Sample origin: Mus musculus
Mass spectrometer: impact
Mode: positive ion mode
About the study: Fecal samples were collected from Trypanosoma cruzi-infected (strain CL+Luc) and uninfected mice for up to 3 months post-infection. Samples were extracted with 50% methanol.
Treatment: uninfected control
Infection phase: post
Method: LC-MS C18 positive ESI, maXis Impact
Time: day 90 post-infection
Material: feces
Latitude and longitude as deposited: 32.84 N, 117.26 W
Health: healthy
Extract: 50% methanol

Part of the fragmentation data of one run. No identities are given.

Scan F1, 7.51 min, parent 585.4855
(81.075 55),
(95.089 114),
(109.105 114),
(121.105 81),
(123.122 108),
(131.074 206),
(135.122 85),
(137.137 57),
(147.120 110),
(151.115 51),
(161.137 79),
(173.133 50),
(175.139 64),
(177.132 106),
(235.206 71),
(243.209 49),
(253.220 72),
(261.223 268),
(262.225 51),
(279.235 1000),
(280.237 214),
(297.244 233),
(298.246 74),
(547.352 130),
(547.848 53),
(567.461 86),
(583.358 360),
(583.859 227)

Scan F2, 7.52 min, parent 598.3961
(99.085 302),
(103.042 236),
(108.093 242),
(117.096 473),
(131.073 437),
(157.107 240),
(157.130 238),
(175.139 465),
(176.141 208),
(227.143 178),
(255.162 208),
(279.238 257),
(313.197 173),
(337.256 642),
(462.267 891),
(464.281 208),
(562.370 1000),
(562.874 861),
(563.376 248),
(569.377 188),
(595.296 184),
(595.380 270),
(596.385 212)

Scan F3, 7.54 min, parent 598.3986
(87.050 594),
(103.043 311),
(108.089 227),
(117.094 768),
(123.048 213),
(131.074 635),
(133.092 208),
(135.120 249),
(145.106 261),
(157.126 208),
(175.135 592),
(233.175 256),
(279.232 215),
(337.252 394),
(361.184 232),
(457.335 357),
(462.268 1000),
(463.269 239),
(477.270 244),
(562.369 365),
(562.872 406),
(563.378 278),
(569.381 234),
(569.880 396),
(581.420 222),
(595.294 529),
(595.379 425),
(596.379 287)

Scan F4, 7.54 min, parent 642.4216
(87.046 212),
(99.085 292),
(103.042 554),
(117.093 1000),
(133.090 260),
(157.126 243),
(175.139 506),
(215.153 214),
(233.177 431),
(255.158 306),
(313.185 188),
(389.256 330),
(392.202 227),
(469.367 277),
(507.280 287),
(542.247 330),
(565.315 248),
(613.411 258),
(613.903 289),
(623.359 400),
(639.416 287)

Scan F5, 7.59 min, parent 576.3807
(87.048 850),
(99.085 584),
(103.042 738),
(108.090 347),
(117.094 670),
(118.094 193),
(121.105 278),
(131.074 230),
(137.099 210),
(157.122 499),
(158.130 200),
(175.135 1000),
(217.198 330),
(226.087 301),
(233.181 178),
(276.068 282),
(291.224 182),
(313.201 208),
(375.202 360),
(376.205 234),
(433.241 731),
(491.287 518),
(540.360 221),
(540.861 206),
(547.362 675),
(547.868 451),
(549.328 416),
(550.329 189)

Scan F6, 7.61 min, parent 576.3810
(81.036 384),
(87.050 326),
(99.084 329),
(103.043 1000),
(115.079 466),
(117.092 917),
(131.075 274),
(135.120 415),
(157.126 320),
(161.082 323),
(175.136 548),
(217.201 393),
(235.208 314),
(244.096 439),
(253.219 305),
(276.064 341),
(313.200 360),
(317.159 344),
(375.195 481),
(433.246 780),
(447.299 283),
(491.284 469),
(505.341 271),
(547.364 689),
(547.865 537),
(549.329 707),
(550.327 384),
(573.378 292)

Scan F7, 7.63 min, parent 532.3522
(117.094 168),
(131.073 221),
(175.138 137),
(230.121 100),
(496.332 1000),
(496.832 707),
(497.347 132)

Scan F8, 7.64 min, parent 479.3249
(119.088 169),
(123.121 201),
(135.119 201),
(149.133 186),
(165.095 644),
(179.075 159),
(187.040 301),
(205.127 161),
(252.072 174),
(327.191 188),
(341.307 257),
(395.257 1000),
(396.262 515),
(461.295 167),
(477.314 190)

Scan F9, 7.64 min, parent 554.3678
(87.049 395),
(99.085 329),
(117.095 661),
(133.088 263),
(145.089 1000),
(157.123 228),
(175.135 329),
(233.172 195),
(313.276 856),
(314.284 410),
(447.257 291),
(447.288 200),
(525.352 674),
(525.854 423)

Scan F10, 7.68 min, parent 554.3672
(89.063 368),
(99.088 303),
(117.094 666),
(133.087 311),
(145.086 282),
(175.137 345),
(313.207 206),
(313.279 449),
(314.283 222),
(331.178 305),
(331.209 324),
(389.221 420),
(447.261 504),
(448.256 214),
(505.303 535),
(525.353 1000),
(525.861 559),
(551.357 318)

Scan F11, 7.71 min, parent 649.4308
(81.036 229),
(103.041 285),
(103.079 478),
(115.080 246),
(117.095 805),
(131.074 1000),
(175.138 546),
(233.181 188),
(259.141 271),
(613.402 637),
(613.904 585),
(620.406 198),
(620.905 188),
(646.401 293),
(647.447 354)

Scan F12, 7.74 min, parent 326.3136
(62.066 82),
(69.074 101),
(81.075 168),
(83.089 244),
(93.073 115),
(95.089 282),
(97.069 70),
(97.103 127),
(107.088 145),
(109.104 98),
(121.106 347),
(135.120 352),
(139.115 61),
(149.137 156),
(186.226 107),
(247.244 140),
(265.253 55),
(308.295 1000),
(309.281 837),
(310.305 88),
(326.311 236)

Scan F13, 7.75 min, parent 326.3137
(62.067 92),
(67.059 50),
(69.074 134),
(70.078 33),
(79.059 135),
(81.073 228),
(83.089 254),
(91.059 38),
(93.075 174),
(94.077 34),
(95.089 443),
(97.104 116),
(98.064 56),
(107.089 185),
(109.105 261),
(111.121 43),
(121.105 318),
(122.111 37),
(123.120 88),
(135.120 391),
(137.135 33),
(149.135 117),
(163.150 49),
(247.246 79),
(265.253 60),
(308.297 1000),
(309.283 677),
(310.283 89)

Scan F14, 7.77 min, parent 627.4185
(87.048 628),
(99.083 222),
(103.042 293),
(108.090 696),
(115.079 324),
(117.094 1000),
(137.107 219),
(157.104 140),
(157.126 289),
(175.136 704),
(177.117 151),
(186.126 176),
(233.176 320),
(291.219 176),
(331.211 217),
(348.286 161),
(361.188 336),
(419.228 257),
(477.268 215),
(487.336 143),
(535.313 262),
(591.400 132),
(593.348 350),
(598.393 213),
(598.890 153),
(599.407 154),
(624.039 178),
(625.412 144)

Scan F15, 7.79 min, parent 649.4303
(87.046 290),
(99.083 305),
(103.043 281),
(108.090 161),
(117.094 1000),
(157.107 410),
(175.137 890),
(176.141 169),
(233.175 260),
(309.229 167),
(347.170 404),
(405.210 230),
(447.298 175),
(463.254 300),
(471.382 488),
(472.386 161),
(521.294 330),
(579.332 197),
(620.413 452),
(637.367 169),
(646.448 165),
(647.346 243),
(647.419 317),
(647.450 427)

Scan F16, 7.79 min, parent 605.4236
(79.071 114),
(87.049 335),
(99.085 339),
(103.043 230),
(108.089 266),
(115.079 144),
(117.095 752),
(147.071 90),
(157.126 388),
(159.125 92),
(165.093 1000),
(166.099 91),
(166.131 122),
(175.135 296),
(233.177 177),
(265.044 87),
(317.164 196),
(375.199 185),
(389.251 136),
(431.387 136),
(433.241 111),
(491.282 91),
(549.330 111),
(569.884 101),
(576.392 206),
(576.884 206),
(602.386 130),
(603.421 117)

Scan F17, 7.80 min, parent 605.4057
(59.052 33),
(79.071 37),
(87.048 84),
(99.084 99),
(103.043 67),
(108.089 109),
(115.079 93),
(117.094 233),
(118.097 37),
(157.107 46),
(157.126 91),
(165.094 1000),
(166.098 104),
(175.136 108),
(233.178 63),
(317.158 49),
(375.205 86),
(389.249 55),
(431.390 93),
(433.249 94),
(491.284 60),
(545.367 41),
(549.320 44),
(576.384 66),
(576.890 53),
(602.381 50),
(603.399 42),
(603.448 37)

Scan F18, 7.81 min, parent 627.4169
(89.064 218),
(99.085 518),
(103.042 976),
(108.088 423),
(117.094 1000),
(157.127 418),
(166.129 213),
(175.137 849),
(186.126 205),
(233.178 709),
(255.158 353),
(303.137 302),
(313.206 358),
(331.214 342),
(361.186 377),
(389.248 251),
(419.233 518),
(477.271 752),
(535.316 582),
(593.354 232),
(598.406 461),
(598.896 579),
(599.906 216),
(624.035 587),
(625.044 323),
(625.421 224)

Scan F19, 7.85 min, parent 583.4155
(79.069 332),
(87.049 790),
(99.085 441),
(103.042 286),
(108.088 612),
(117.095 875),
(118.097 273),
(131.074 280),
(137.108 477),
(157.123 507),
(175.135 1000),
(192.067 326),
(279.234 378),
(339.295 516),
(447.259 326),
(545.360 293),
(554.366 799),
(554.867 319)

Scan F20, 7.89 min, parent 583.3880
(99.085 222),
(117.094 425),
(145.090 289),
(157.123 137),
(175.139 246),
(331.174 276),
(339.291 212),
(389.217 357),
(447.254 222),
(505.300 164),
(506.298 126),
(528.341 170),
(554.371 1000),
(554.875 516),
(555.374 210),
(563.345 268)

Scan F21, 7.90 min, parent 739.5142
(86.100 690),
(116.074 477),
(117.077 45),
(117.095 82),
(120.084 611),
(121.085 59),
(175.135 49),
(233.169 232),
(234.172 38),
(261.161 101),
(262.165 34),
(263.141 1000),
(264.144 158),
(336.291 54),
(346.275 165),
(347.279 35),
(364.286 174),
(365.290 62),
(376.226 36),
(459.359 983),
(460.362 334),
(461.361 41),
(477.367 179),
(478.371 47),
(624.438 71),
(625.441 35),
(737.485 532),
(737.985 533)

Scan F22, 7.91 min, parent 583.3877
(59.055 256),
(117.059 357),
(117.095 434),
(145.089 838),
(175.136 541),
(331.171 440),
(339.292 475),
(389.217 412),
(389.261 324),
(447.260 725),
(449.278 209),
(505.313 346),
(554.377 1000),
(554.875 544),
(555.375 398),
(563.344 434),
(581.391 233)

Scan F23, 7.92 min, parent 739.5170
(86.101 253),
(108.090 40),
(116.074 210),
(117.094 104),
(120.085 211),
(133.088 33),
(157.127 35),
(175.135 61),
(233.171 108),
(261.164 33),
(263.141 413),
(264.146 92),
(346.279 59),
(364.286 60),
(459.359 308),
(460.360 134),
(477.370 61),
(624.439 34),
(737.488 1000),
(737.988 693)

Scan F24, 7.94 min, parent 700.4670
(87.049 623),
(101.100 173),
(103.042 413),
(108.089 399),
(115.078 347),
(117.077 159),
(117.095 1000),
(133.090 228),
(137.109 280),
(147.118 147),
(157.108 274),
(157.127 264),
(158.078 155),
(175.102 157),
(175.135 774),
(177.114 147),
(184.077 387),
(186.125 176),
(233.176 411),
(291.225 185),
(331.215 176),
(333.160 176),
(389.250 273),
(391.195 154),
(447.287 202),
(671.446 237),
(671.948 199),
(681.395 235)

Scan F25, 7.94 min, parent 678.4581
(87.048 211),
(99.083 183),
(101.101 128),
(103.041 154),
(103.082 121),
(108.089 531),
(115.080 175),
(117.095 1000),
(131.076 134),
(133.090 213),
(137.111 184),
(157.124 271),
(175.134 536),
(176.141 178),
(233.175 386),
(255.150 131),
(309.234 153),
(313.201 165),
(405.213 206),
(637.375 135),
(642.927 143),
(649.443 356),
(675.459 304),
(676.431 222)

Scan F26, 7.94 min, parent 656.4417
(81.037 177),
(87.048 527),
(99.085 517),
(103.043 263),
(108.090 534),
(115.080 252),
(117.095 799),
(131.074 370),
(133.091 197),
(137.110 361),
(157.124 243),
(163.099 250),
(175.136 1000),
(233.175 530),
(331.215 245),
(361.189 221),
(389.256 182),
(620.414 508),
(627.415 212),
(651.390 171),
(653.435 175),
(654.395 177)

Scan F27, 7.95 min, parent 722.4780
(87.047 205),
(99.087 191),
(103.043 156),
(115.079 316),
(117.094 794),
(118.098 143),
(131.072 147),
(157.110 143),
(175.137 1000),
(180.090 201),
(233.175 433),
(331.206 212),
(377.177 238),
(389.248 143),
(447.287 149),
(645.474 221),
(667.382 257),
(693.963 190),
(697.441 169),
(719.412 160),
(720.495 180)

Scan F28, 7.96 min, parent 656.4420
(59.056 223),
(87.048 946),
(99.083 302),
(103.043 387),
(108.090 493),
(115.079 523),
(117.094 848),
(133.091 321),
(157.126 627),
(163.102 173),
(175.135 1000),
(209.102 249),
(233.180 471),
(291.220 184),
(303.147 276),
(313.200 217),
(361.188 223),
(389.255 226),
(477.268 358),
(535.306 323),
(593.349 169),
(596.052 193),
(596.389 173),
(620.914 187),
(627.420 436),
(627.917 230),
(641.452 182),
(651.391 382)

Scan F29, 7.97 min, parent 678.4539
(87.048 330),
(99.084 316),
(101.099 134),
(103.044 147),
(108.089 312),
(115.077 179),
(117.094 749),
(131.074 166),
(133.090 168),
(157.125 318),
(159.143 131),
(175.136 1000),
(186.126 131),
(233.181 325),
(255.162 144),
(331.210 129),
(347.169 234),
(389.247 188),
(405.209 147),
(463.252 128),
(521.294 180),
(579.336 259),
(637.382 322),
(649.430 243),
(649.941 242),
(650.450 160),
(675.433 296),
(676.425 154)

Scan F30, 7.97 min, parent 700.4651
(87.048 229),
(99.087 268),
(103.044 303),
(117.095 1000),
(131.075 175),
(132.108 126),
(133.088 167),
(137.112 211),
(157.129 182),
(175.136 879),
(184.075 154),
(233.174 216),
(275.113 200),
(313.196 160),
(391.191 196),
(449.239 147),
(565.317 169),
(623.364 277),
(624.364 136),
(671.466 275),
(681.409 226)

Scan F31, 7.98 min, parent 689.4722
(81.075 308),
(99.082 418),
(103.043 494),
(108.089 242),
(117.095 1000),
(131.075 380),
(133.089 469),
(157.122 346),
(175.138 532),
(186.132 242),
(235.121 481),
(291.219 286),
(313.194 292),
(333.150 396),
(391.196 833),
(449.237 267),
(505.335 255),
(507.282 349),
(623.363 642),
(681.402 771),
(682.410 242),
(686.419 840),
(686.937 560)

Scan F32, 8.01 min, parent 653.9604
(87.048 334),
(99.086 143),
(103.042 534),
(108.088 261),
(117.095 1000),
(133.087 137),
(157.110 161),
(157.125 269),
(175.135 485),
(176.138 135),
(205.111 155),
(209.101 151),
(233.170 178),
(303.142 141),
(331.212 134),
(361.184 198),
(389.246 200),
(419.224 369),
(447.296 206),
(477.260 248),
(535.306 168),
(593.358 238),
(627.415 386),
(627.922 291),
(650.438 265),
(651.394 220),
(651.488 203),
(652.390 129)

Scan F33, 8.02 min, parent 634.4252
(87.048 915),
(99.084 412),
(103.042 883),
(108.090 667),
(115.079 515),
(117.094 1000),
(118.097 207),
(137.109 321),
(157.124 407),
(175.136 946),
(186.125 173),
(233.178 295),
(313.197 308),
(317.162 301),
(375.197 415),
(389.255 230),
(433.244 437),
(491.285 475),
(549.324 293),
(605.408 761),
(605.910 532),
(606.404 272),
(607.367 246),
(631.452 292)

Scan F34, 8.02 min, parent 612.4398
(87.048 671),
(99.084 399),
(103.043 247),
(108.089 596),
(115.080 169),
(117.095 1000),
(131.073 162),
(137.109 295),
(157.126 584),
(158.131 134),
(175.136 450),
(233.177 465),
(552.036 141),
(552.368 164),
(576.880 134),
(583.404 241),
(609.268 160),
(609.334 317),
(610.342 146)

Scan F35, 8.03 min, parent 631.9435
(87.049 304),
(99.085 321),
(103.043 328),
(108.089 431),
(115.079 254),
(117.095 1000),
(157.126 406),
(161.083 288),
(175.134 623),
(215.155 168),
(233.176 223),
(313.199 217),
(317.163 272),
(331.214 199),
(353.223 170),
(371.246 165),
(375.198 435),
(389.255 400),
(433.234 286),
(447.299 302),
(491.280 424),
(549.324 344),
(550.324 183),
(605.407 605),
(605.910 283),
(606.408 210),
(607.368 297),
(628.424 270)

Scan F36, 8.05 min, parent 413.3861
(121.104 35),
(149.099 1000),
(150.073 31),
(150.103 70),
(151.078 230),
(152.080 36),
(175.114 99),
(189.130 463),
(190.132 47),
(191.109 102),
(203.143 39),
(205.126 49)

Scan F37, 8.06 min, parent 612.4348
(87.050 547),
(95.090 168),
(99.084 195),
(108.090 564),
(115.077 310),
(117.094 662),
(131.074 230),
(157.108 173),
(157.125 263),
(175.135 1000),
(184.076 310),
(233.177 414),
(279.236 232),
(389.218 182),
(389.255 177),
(447.269 263),
(471.383 255),
(583.392 518),
(583.900 549),
(609.339 458),
(609.402 193),
(610.338 385)

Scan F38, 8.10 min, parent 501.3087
(483.341 34),
(498.358 40),
(499.260 31),
(499.341 1000)

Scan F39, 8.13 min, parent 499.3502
(441.216 95),
(481.329 432),
(483.343 214),
(484.360 124),
(496.331 201),
(497.286 391),
(497.359 1000)

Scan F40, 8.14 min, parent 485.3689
(321.278 1000),
(322.280 252),
(399.324 48),
(470.365 58),
(482.256 54),
(482.305 47),
(482.368 145),
(483.380 719)

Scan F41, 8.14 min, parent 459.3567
(95.089 50),
(109.103 50),
(123.118 44),
(135.121 43),
(137.099 46),
(149.096 76),
(149.137 43),
(163.115 37),
(165.094 1000),
(166.097 132),
(175.114 42),
(177.093 154),
(191.108 131),
(201.128 34),
(203.110 41),
(205.125 140),
(206.127 66),
(219.140 54),
(413.345 35),
(443.357 41),
(457.349 123)

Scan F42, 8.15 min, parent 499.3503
(483.342 266),
(497.285 977),
(497.354 1000)

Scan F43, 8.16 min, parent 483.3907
(321.278 256),
(322.288 39),
(331.262 35),
(395.294 39),
(399.320 66),
(451.356 34),
(480.316 40),
(481.258 308),
(481.367 1000)

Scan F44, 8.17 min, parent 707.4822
(87.048 412),
(99.084 396),
(103.042 452),
(108.089 515),
(115.079 161),
(117.095 1000),
(137.108 205),
(157.107 161),
(157.126 573),
(175.136 972),
(176.139 138),
(184.075 415),
(186.127 243),
(233.177 235),
(331.209 140),
(389.257 277),
(405.216 266),
(447.297 154),
(463.246 279),
(521.290 152),
(579.340 189),
(637.383 137),
(638.374 137),
(678.462 259),
(678.969 156),
(695.417 297),
(705.399 146),
(705.476 259)

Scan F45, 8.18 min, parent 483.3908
(321.278 218),
(322.280 63),
(395.293 77),
(399.326 99),
(451.354 106),
(453.371 98),
(454.378 44),
(465.368 42),
(466.366 48),
(480.318 119),
(481.258 144),
(481.367 1000)

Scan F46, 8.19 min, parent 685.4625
(87.049 428),
(99.084 223),
(101.098 143),
(103.042 469),
(108.090 409),
(115.078 195),
(117.094 1000),
(137.112 251),
(147.068 154),
(157.104 190),
(157.124 296),
(158.129 138),
(172.095 121),
(175.136 770),
(186.127 237),
(233.178 529),
(331.215 133),
(361.187 291),
(389.254 282),
(419.223 374),
(447.292 218),
(477.270 189),
(505.336 134),
(535.311 163),
(593.347 228),
(651.398 247),
(656.433 306),
(656.941 241)

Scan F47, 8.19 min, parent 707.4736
(99.085 329),
(103.043 545),
(108.090 233),
(115.078 224),
(117.094 1000),
(133.088 296),
(147.070 229),
(157.108 478),
(175.136 966),
(184.075 354),
(186.129 218),
(233.176 487),
(255.158 235),
(313.202 408),
(331.211 244),
(389.254 343),
(447.296 227),
(505.334 209),
(521.289 195),
(579.333 226),
(637.375 190),
(678.455 260),
(678.960 190),
(679.457 199),
(704.111 235),
(704.436 280),
(705.388 296),
(705.436 260)

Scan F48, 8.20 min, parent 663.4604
(87.049 510),
(99.084 462),
(103.042 328),
(108.090 436),
(115.078 320),
(117.095 1000),
(137.109 285),
(157.126 711),
(159.141 177),
(166.133 203),
(175.137 845),
(186.129 154),
(205.111 152),
(233.179 372),
(255.159 141),
(313.200 148),
(317.151 169),
(375.200 160),
(389.256 185),
(433.241 225),
(447.294 208),
(491.286 191),
(549.327 210),
(607.365 282),
(634.429 378),
(634.936 181),
(660.450 228),
(661.462 965)

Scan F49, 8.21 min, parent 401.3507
(81.074 57),
(95.089 104),
(97.069 639),
(107.089 60),
(109.068 1000),
(109.105 71),
(110.072 65),
(119.089 55),
(121.104 77),
(123.084 171),
(123.120 51),
(133.105 76),
(135.120 91),
(145.104 66),
(147.120 86),
(149.136 99),
(159.120 81),
(161.136 89),
(163.115 50),
(175.151 49),
(177.130 94),
(213.166 50),
(253.197 53),
(271.208 63),
(299.239 153),
(365.322 83),
(383.332 283),
(384.336 78)

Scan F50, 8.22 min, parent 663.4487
(79.070 157),
(87.049 611),
(99.083 295),
(101.101 136),
(103.043 388),
(108.089 648),
(117.095 1000),
(157.107 319),
(157.125 375),
(175.135 926),
(186.126 240),
(215.163 136),
(233.176 304),
(234.184 151),
(317.154 137),
(331.213 198),
(375.200 271),
(389.258 153),
(433.248 286),
(447.298 162),
(491.285 295),
(505.338 165),
(549.324 201),
(550.321 153),
(607.363 266),
(634.433 250),
(634.928 193),
(661.459 623)

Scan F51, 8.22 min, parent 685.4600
(87.048 349),
(99.084 287),
(103.041 264),
(108.090 314),
(117.094 1000),
(131.075 453),
(157.102 203),
(157.125 387),
(175.136 838),
(186.125 444),
(233.180 365),
(255.160 226),
(313.203 326),
(389.246 228),
(401.342 645),
(402.344 258),
(419.232 301),
(447.295 260),
(477.264 319),
(505.331 362),
(535.298 230),
(593.354 326),
(651.391 276),
(656.437 383),
(656.940 296),
(682.446 226),
(683.429 223),
(683.484 401)
